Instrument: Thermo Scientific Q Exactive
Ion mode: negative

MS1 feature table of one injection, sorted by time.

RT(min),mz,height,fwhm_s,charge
2.47,681.259,1.3e5,4,-
2.47,287.222,1.1e5,3,-
2.47,339.327,9.6e4,4,-
2.47,243.197,9.3e4,4,-
2.47,181.087,9.1e4,6,-
2.47,83.025,7.9e5,5,-
2.47,214.189,1.9e5,5,-
2.47,251.012,1.5e5,5,-
2.47,258.991,1.1e5,5,-
2.47,273.206,9.2e4,2,-
2.48,545.314,2.3e5,6,-
2.48,319.227,2.0e5,11,-
2.48,324.160,1.5e5,4,-
2.48,166.062,1.4e5,19,-
2.48,280.622,1.3e5,5,-
2.48,376.195,1.1e5,3,-
2.48,205.123,9.9e4,4,-
2.48,284.093,9.7e4,5,-
2.49,221.154,4.4e5,5,-
2.49,180.030,1.0e5,10,-
2.49,401.199,5.0e5,6,1
2.49,164.144,2.2e5,5,-
2.49,239.129,1.3e5,8,-
2.49,211.170,1.0e5,2,-
2.50,193.123,5.5e5,5,1
2.50,315.196,5.0e5,6,-
2.50,221.082,3.4e5,5,-
2.50,303.160,1.3e5,7,-
2.50,357.101,9.4e4,5,-
2.50,334.161,2.6e5,5,2
2.51,134.894,2.1e5,25,-
2.51,531.298,5.7e5,8,1
2.51,328.664,4.5e5,12,-
2.51,387.238,3.5e5,6,1
2.51,327.154,3.3e5,8,-
2.51,417.195,2.1e5,10,-
2.51,316.200,1.3e5,4,-
2.51,173.118,1.3e5,8,-
2.51,316.632,1.1e5,4,-
2.51,279.139,9.4e4,6,-
2.52,297.145,2.5e5,4,-
2.52,209.097,2.2e5,4,-
2.52,276.029,1.7e5,6,-
2.52,293.212,1.5e5,9,-
2.52,273.090,1.1e5,6,-
2.52,499.221,1.0e5,5,-
2.53,327.655,1.8e5,8,-
2.53,338.179,2.3e5,8,-
2.53,283.420,2.1e5,4,-
2.53,314.582,1.7e5,6,-
2.53,197.154,1.6e5,10,-
2.54,317.211,1.5e5,11,-
2.54,415.142,1.0e5,6,-
2.54,329.671,2.3e5,10,-
2.54,297.620,1.4e5,8,-
2.54,694.273,1.2e5,5,-
2.54,801.981,1.1e5,5,-
2.55,298.116,1.1e5,7,-
2.55,594.240,2.8e5,6,1
2.55,698.288,1.2e5,7,-
2.55,486.254,1.2e5,8,-
2.55,474.758,1.2e5,8,-
2.55,263.631,1.0e5,6,-
2.56,329.169,6.6e5,10,-
2.56,797.970,1.8e5,5,-
2.56,231.125,1.3e5,6,-
2.56,462.757,4.6e5,7,2
2.56,297.614,3.1e5,6,-
2.56,329.086,2.4e5,5,2
2.56,485.248,2.3e5,5,2
2.56,257.175,2.2e5,6,-
2.56,475.263,1.7e5,7,2
2.56,800.011,1.6e5,7,1
2.56,605.405,1.6e5,6,-
2.56,274.099,1.6e5,4,-
2.56,747.273,1.4e5,4,1
2.56,363.164,1.4e5,5,-
2.56,477.100,1.0e5,4,-
2.57,474.256,2.5e5,7,-
2.57,255.197,1.9e5,3,-
2.57,679.316,1.6e5,8,-
2.57,473.248,1.5e5,5,2
2.57,372.160,3.8e5,7,1
2.57,147.012,1.7e5,7,-
2.57,124.022,1.2e5,6,-
2.57,183.138,1.1e5,13,-
2.58,799.008,7.6e5,6,-
2.58,925.514,5.1e5,7,-
2.58,295.227,3.8e5,9,-
2.58,186.158,1.4e5,6,-
2.58,441.337,1.3e5,5,-
2.58,209.118,1.2e5,7,-
2.58,350.174,1.2e5,9,-
2.58,598.130,9.6e4,4,-
2.59,169.123,2.4e5,8,-
2.59,134.061,2.0e5,7,-
2.59,267.102,1.8e5,4,-
2.59,151.076,1.1e5,10,-
2.59,178.051,2.0e5,7,-
2.59,167.107,1.3e5,8,-
2.60,99.008,1.3e5,12,-
2.60,240.160,1.2e5,11,-
2.60,159.102,1.1e5,9,-
2.60,188.035,5.5e5,10,-
2.60,300.262,3.4e5,8,-
2.60,448.241,2.4e5,6,2
2.60,926.520,2.1e5,7,1
2.60,110.939,2.0e5,5,-
2.60,529.214,2.0e5,6,1
2.60,283.420,1.9e5,3,-
2.60,655.420,1.8e5,7,-
2.60,264.138,1.8e5,6,-
2.60,265.144,1.7e5,8,-
2.60,222.091,1.6e5,6,-
2.60,194.082,1.3e5,8,-
2.60,362.172,1.1e5,3,-
2.60,779.397,1.0e5,4,-
2.60,168.030,1.0e5,6,-
2.60,473.326,9.3e4,6,-
2.61,270.617,6.2e5,12,-
2.61,264.160,4.7e5,6,1
2.61,263.130,3.2e5,11,-
2.61,255.100,2.4e5,3,-
2.61,283.108,1.8e5,3,-
2.61,147.045,1.8e5,6,-
2.61,331.191,1.3e5,8,-
2.61,240.063,2.0e5,5,-
2.61,142.917,1.6e5,6,-
2.62,253.144,5.3e5,6,1
2.62,695.239,4.5e5,7,1
2.62,387.097,3.3e5,7,-
2.62,241.181,2.5e5,6,-
2.62,209.154,2.3e5,5,-
2.62,390.239,2.2e5,6,-
2.62,347.115,2.0e5,4,2
2.62,444.249,2.0e5,6,-
2.62,281.118,2.0e5,6,-
2.62,445.084,1.7e5,8,1
2.62,521.383,1.6e5,9,-
2.62,288.127,1.1e5,6,-
2.62,390.171,1.1e5,5,-
2.62,239.178,9.3e4,6,-
2.62,153.092,6.0e5,5,1
2.62,225.062,4.9e5,7,-
2.62,115.076,2.5e5,19,-
2.62,449.247,1.5e5,5,-
2.62,309.243,1.4e5,5,-
2.62,217.109,1.4e5,6,-
2.62,140.919,1.4e5,5,-
2.62,585.327,1.3e5,7,-
2.62,263.164,1.3e5,7,-
2.62,224.032,1.3e5,8,-
2.62,897.488,1.1e5,5,-
2.62,259.074,1.1e5,5,-
2.63,298.148,2.9e5,7,-
2.63,150.009,2.1e5,6,-
2.63,443.247,5.7e5,7,-
2.63,429.336,2.4e5,5,1
2.63,100.004,2.3e5,16,-
2.63,364.172,1.1e5,3,-
2.63,282.096,9.2e4,4,-
2.64,167.037,7.6e5,6,-
2.64,250.145,3.1e5,7,-
2.64,402.020,2.0e5,8,-
2.64,241.039,1.6e5,7,-
2.64,256.137,9.9e4,5,-
2.64,296.132,2.1e5,8,-
2.64,112.985,1.3e5,14,-
2.64,283.413,1.1e5,4,-
2.64,367.171,1.1e5,5,-
2.64,388.097,1.0e5,6,-
2.65,166.044,4.9e5,6,-
2.65,164.035,2.3e5,8,-
2.65,299.043,2.1e5,8,-
2.65,95.025,2.0e5,18,-
2.65,333.149,1.7e5,8,-
2.65,404.194,1.6e5,5,-
2.65,287.140,1.6e5,3,-
2.65,333.206,1.4e5,9,-
2.65,283.191,1.2e5,9,-
2.65,151.006,1.2e5,8,-
2.65,428.113,1.1e5,3,-
2.65,208.097,1.1e5,7,-
2.65,327.174,4.2e5,5,-
2.65,265.180,2.9e5,6,-
2.65,323.144,2.1e5,4,-
2.65,227.165,1.7e5,9,-
2.65,335.222,1.5e5,9,-
2.65,351.164,1.4e5,8,-
2.65,590.194,1.3e5,3,-
2.65,247.170,1.0e5,4,-
2.65,315.058,9.5e4,8,-
2.65,342.967,9.2e4,4,-
2.66,357.149,7.6e5,7,-
2.66,345.149,4.6e5,9,-
2.66,219.175,2.2e5,6,-
2.66,127.003,1.3e5,7,-
2.66,311.222,2.9e5,9,-
2.66,333.091,1.9e5,4,-
2.66,284.083,1.8e5,5,-
2.66,229.144,1.7e5,5,-
2.66,653.168,1.2e5,4,-
2.67,345.185,5.1e5,6,1
2.67,396.347,3.8e5,4,1
2.67,345.176,3.3e5,4,-
2.67,298.046,3.1e5,8,-
2.67,141.092,2.9e5,8,-
2.67,434.005,2.5e5,6,-
2.67,516.175,2.1e5,3,-
2.67,341.154,1.8e5,5,-
2.67,327.139,1.4e5,5,-
2.67,342.158,1.1e5,3,-
2.67,224.038,1.0e5,3,-
2.67,163.076,6.9e5,5,-
2.67,361.180,5.2e5,4,-
2.67,221.154,3.9e5,5,-
2.67,367.212,3.2e5,6,-
2.67,641.572,3.1e5,5,-
2.67,223.076,2.2e5,5,-
2.67,195.024,2.0e5,5,-
2.67,93.001,1.5e5,3,-
2.67,356.157,1.2e5,5,-
2.67,145.050,1.1e5,3,-
2.67,220.146,9.6e4,3,-
2.68,403.191,6.5e5,6,-
2.68,373.045,5.4e5,7,1
2.68,515.431,5.1e5,4,1
2.68,389.175,4.8e5,5,-
2.68,242.176,3.6e5,5,-
2.68,145.087,3.4e5,5,-
2.68,401.023,2.7e5,3,-
2.68,74.990,2.3e5,5,-
2.68,473.042,2.0e5,4,-
2.68,83.014,1.7e5,6,-
2.68,209.097,1.7e5,5,-
2.68,213.113,1.4e5,5,-
2.68,192.048,1.3e5,4,-
2.68,118.030,1.2e5,11,-
2.68,577.341,1.2e5,3,-
2.68,152.035,1.2e5,10,-
2.68,513.415,1.1e5,2,-
2.68,185.081,1.0e5,8,-
2.68,212.137,1.0e5,3,-
2.69,119.050,5.3e5,6,-
2.69,307.007,5.0e5,6,-
2.69,268.930,4.2e5,4,-
2.69,270.928,3.5e5,5,-
2.69,667.254,3.3e5,3,1
2.69,88.004,2.7e5,6,-
2.69,433.225,2.3e5,6,-
2.69,358.152,2.2e5,5,-
2.69,493.173,1.5e5,2,-
2.69,433.065,1.3e5,3,-
2.69,227.128,1.2e5,7,-
2.69,379.015,1.1e5,2,-
2.69,173.118,1.1e5,6,-
2.69,92.034,9.6e4,3,-
2.69,269.610,2.8e5,6,-
2.69,221.104,1.2e5,18,-
2.69,136.991,1.1e5,7,-
2.69,206.012,9.6e4,5,-
2.70,360.980,6.0e5,4,-
2.70,299.026,4.0e5,5,1
2.70,271.119,2.5e5,10,-
2.70,389.076,1.5e5,5,-
2.70,448.967,1.4e5,4,-
2.70,454.170,1.2e5,2,-
2.70,238.095,1.2e5,3,-
2.70,269.118,6.6e5,5,-
2.70,211.133,6.2e5,6,-
2.70,369.051,4.1e5,6,-
2.70,135.045,3.3e5,7,-
2.70,467.242,3.3e5,4,-
2.70,343.134,3.1e5,6,-
2.70,362.184,2.3e5,5,-
2.70,151.040,2.2e5,4,-
2.70,194.905,2.1e5,2,-
2.70,346.152,1.4e5,5,-
2.70,382.194,1.3e5,4,-
2.70,375.042,1.2e5,5,-
2.70,212.075,1.1e5,3,-
2.70,225.149,1.0e5,6,-
2.71,361.187,7.2e5,3,-
2.71,613.540,6.5e5,8,-
2.71,404.300,6.3e5,2,1
2.71,487.400,3.5e5,5,-
2.71,341.118,2.9e5,4,-
2.71,418.016,2.8e5,3,-
2.71,313.238,2.7e5,6,-
2.71,431.337,2.5e5,6,-
2.71,745.282,2.1e5,5,-
2.71,420.249,2.0e5,4,-
2.71,359.047,1.9e5,3,-
2.71,98.024,1.7e5,14,-
2.71,149.060,1.5e5,4,-
2.71,283.419,1.3e5,2,-
2.71,133.991,1.2e5,6,-
2.71,222.059,1.2e5,6,-
2.71,259.074,1.1e5,2,-
2.71,237.092,7.7e5,6,-
2.71,301.165,6.0e5,5,-
2.71,447.063,4.2e5,5,1
2.71,479.372,2.3e5,5,-
2.71,640.402,1.8e5,3,-
2.71,476.276,1.7e5,4,-
2.71,241.062,1.7e5,7,-
2.71,558.382,1.7e5,3,-
2.71,243.196,1.6e5,2,-
2.71,469.283,1.5e5,2,-
2.71,494.257,1.4e5,7,-
2.71,187.097,1.3e5,3,-
2.71,701.477,1.2e5,4,-
2.72,111.979,5.8e5,3,-
2.72,510.252,4.9e5,8,-
2.72,501.416,3.9e5,3,1
2.72,400.305,3.5e5,5,-
2.72,457.226,3.4e5,2,-
2.72,255.101,3.1e5,2,-
2.72,438.294,3.0e5,3,-
2.72,390.547,2.8e5,2,-
2.72,805.275,2.4e5,2,-
2.72,697.289,2.0e5,12,-
2.72,474.388,1.9e5,4,-
2.72,199.134,1.9e5,9,-
2.72,339.139,1.8e5,6,-
2.72,225.007,1.7e5,7,-
2.72,121.032,1.4e5,7,-
2.72,213.149,3.2e5,7,-
2.72,437.240,3.2e5,5,-
2.72,258.991,3.1e5,3,-
2.72,462.294,3.0e5,6,-
2.72,262.620,2.7e5,5,-
2.73,135.971,5.6e5,20,-
2.73,387.211,3.3e5,3,-
2.73,542.242,3.0e5,4,-
2.73,533.370,2.9e5,3,-
2.73,614.544,2.5e5,9,-
2.73,282.096,2.3e5,4,-
2.73,558.291,2.3e5,4,-
2.73,568.329,1.9e5,4,-
2.73,611.246,1.8e5,4,-
2.73,122.037,1.7e5,3,-
2.73,92.034,1.6e5,6,-
2.73,224.027,7.7e5,6,-
2.73,491.278,4.9e5,5,-
2.73,336.660,3.7e5,11,-
2.73,225.092,3.3e5,4,-
2.73,533.287,3.3e5,4,-
2.73,351.217,3.2e5,4,-
2.73,406.210,2.9e5,9,-
2.73,144.111,2.8e5,4,-
2.73,535.302,2.6e5,2,-
2.73,314.975,2.3e5,5,-
2.73,171.012,1.9e5,5,-
2.73,229.043,1.1e5,3,-
2.73,279.160,9.4e4,5,-
2.74,180.033,5.6e5,5,-
2.74,463.306,3.3e5,6,-
2.74,225.025,6.3e5,6,-
2.74,481.256,5.9e5,5,-
2.74,436.244,2.2e5,2,-
2.74,505.255,2.1e5,1,-
2.74,123.045,2.0e5,4,-
2.75,532.275,7.9e5,3,-
2.75,117.019,7.8e5,13,-
2.75,285.270,5.6e5,6,-
2.75,473.383,5.3e5,5,-
2.75,314.142,4.7e5,4,-
2.75,156.963,3.4e5,5,-
2.75,401.290,3.2e5,5,-
2.75,594.239,3.2e5,3,-
2.75,280.115,3.2e5,2,-
2.75,233.012,3.0e5,5,-
2.75,250.019,2.4e5,4,-
2.75,279.029,1.4e5,7,-
2.75,547.293,7.0e5,5,-
2.75,723.593,5.7e5,3,1
2.75,556.331,5.5e5,5,1
2.75,111.975,5.3e5,12,-
2.75,418.600,5.3e5,2,-
2.75,418.057,4.4e5,2,-
2.75,107.050,4.2e5,7,-
2.75,621.400,3.7e5,5,-
2.75,537.342,3.7e5,4,-
2.75,475.233,3.7e5,4,-
2.75,694.566,3.5e5,3,-
2.75,181.017,3.4e5,3,-
2.75,561.309,3.3e5,3,-
2.75,530.277,3.2e5,4,-
2.75,337.167,3.1e5,8,-
2.75,311.295,2.6e5,2,-
2.75,349.086,2.5e5,3,-
2.75,403.205,2.3e5,3,-
2.75,305.119,2.2e5,4,-
2.75,495.330,2.2e5,3,-
2.75,237.149,2.1e5,2,-
2.75,652.292,1.3e5,2,-
2.76,687.577,7.0e5,4,1
2.76,397.185,6.9e5,5,-
2.76,499.292,5.3e5,6,-
